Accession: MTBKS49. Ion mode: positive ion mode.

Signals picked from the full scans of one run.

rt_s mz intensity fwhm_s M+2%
994 568.468 6.9e1 3 -
994 584.437 4.1e1 3 -
994 762.515 8.2e1 4 -
995 435.144 7.9e1 6 -
995 640.269 3.8e1 8 -
997 524.445 5.4e1 5 -
997 611.460 5.2e1 4 -
997 105.956 3.5e1 10 -
997 480.419 3.3e1 5 -
998 814.548 5.3e1 5 -
998 142.097 4.9e1 17 -
998 585.451 4.2e1 4 -
999 377.212 1.3e2 6 -
999 571.427 1.1e2 4 -
999 146.978 5.5e1 4 -
1000 750.509 1.3e2 3 19
1000 755.462 4.4e1 4 -
1000 167.032 9.3e1 4 -
1000 142.099 4.1e1 12 -
1000 280.162 3.8e1 4 -
1001 279.152 1.2e2 5 -
1002 259.188 9.2e1 5 -
1002 102.074 7.7e1 14 -
1002 129.052 7.1e1 4 -
1002 111.043 4.4e1 5 -
1002 147.065 3.4e1 5 -
1002 190.958 3.3e1 7 -
1003 638.282 3.7e1 4 -
1005 188.955 3.9e1 7 -
1009 106.907 8.3e1 31 -
1009 108.906 8.1e1 35 -
1009 102.076 7.0e1 13 -
1009 190.958 3.6e1 10 -
1010 621.264 6.1e1 8 -
1011 639.267 4.1e1 6 -
1013 146.981 4.8e1 38 -
1014 559.429 1.2e2 4 -
1014 622.263 3.4e1 13 -
1015 589.476 8.8e1 4 -
1015 590.472 3.8e1 5 -
